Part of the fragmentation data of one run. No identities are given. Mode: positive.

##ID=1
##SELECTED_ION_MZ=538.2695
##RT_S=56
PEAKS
116.970 : 239
135.026 : 115
184.072 : 58
195.036 : 679
196.040 : 471
331.127 : 117
395.101 : 213
451.166 : 999
493.216 : 63
496.949 : 96
538.262 : 66
538.275 : 66
//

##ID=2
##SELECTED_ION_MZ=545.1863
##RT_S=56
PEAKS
195.038 : 143
425.157 : 123
489.124 : 999
507.220 : 45
545.182 : 937
//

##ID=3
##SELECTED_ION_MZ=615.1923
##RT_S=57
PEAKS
555.052 : 23
556.190 : 105
557.163 : 35
597.099 : 109
615.197 : 999
//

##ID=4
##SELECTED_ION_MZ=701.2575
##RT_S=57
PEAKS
116.967 : 56
195.037 : 641
451.166 : 71
645.194 : 121
701.262 : 999
//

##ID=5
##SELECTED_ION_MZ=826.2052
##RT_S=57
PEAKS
614.156 : 46
632.176 : 916
632.213 : 152
808.190 : 58
826.206 : 999
//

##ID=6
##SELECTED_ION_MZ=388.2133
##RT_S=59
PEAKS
163.079 : 202
175.016 : 272
194.055 : 138
194.076 : 52
195.039 : 35
231.077 : 56
259.076 : 171
315.134 : 999
371.200 : 802
371.245 : 83
388.215 : 600
//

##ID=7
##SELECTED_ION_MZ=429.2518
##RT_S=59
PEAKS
59.064 : 386
59.080 : 73
116.968 : 103
193.021 : 95
195.035 : 251
235.071 : 313
295.193 : 47
308.979 : 48
327.046 : 123
329.009 : 123
353.041 : 77
371.054 : 331
411.156 : 55
429.252 : 999
//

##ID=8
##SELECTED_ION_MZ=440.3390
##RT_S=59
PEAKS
180.979 : 25
321.217 : 133
339.223 : 68
399.241 : 37
423.240 : 76
440.334 : 999
//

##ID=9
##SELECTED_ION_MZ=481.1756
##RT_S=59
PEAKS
165.031 : 23
181.030 : 41
195.042 : 171
239.043 : 85
283.111 : 31
313.120 : 107
355.113 : 46
369.049 : 47
369.190 : 23
425.109 : 498
481.175 : 999
//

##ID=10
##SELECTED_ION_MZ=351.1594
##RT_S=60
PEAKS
127.087 : 36
127.101 : 41
133.029 : 112
133.043 : 31
149.022 : 56
193.066 : 534
205.105 : 78
221.094 : 108
231.082 : 140
233.061 : 88
249.095 : 72
259.076 : 102
276.213 : 76
277.087 : 999
277.123 : 30
293.123 : 31
351.155 : 159
//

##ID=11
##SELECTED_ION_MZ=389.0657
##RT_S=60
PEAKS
116.969 : 308
134.979 : 50
195.036 : 999
371.055 : 184
389.068 : 58
//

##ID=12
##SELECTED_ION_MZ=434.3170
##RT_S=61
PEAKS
59.060 : 25
59.068 : 74
59.075 : 49
195.034 : 45
195.043 : 90
381.218 : 251
393.136 : 191
434.314 : 999
//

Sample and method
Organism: Rattus norvegicus
This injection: method: QTOF positive mode; material: plasma
Data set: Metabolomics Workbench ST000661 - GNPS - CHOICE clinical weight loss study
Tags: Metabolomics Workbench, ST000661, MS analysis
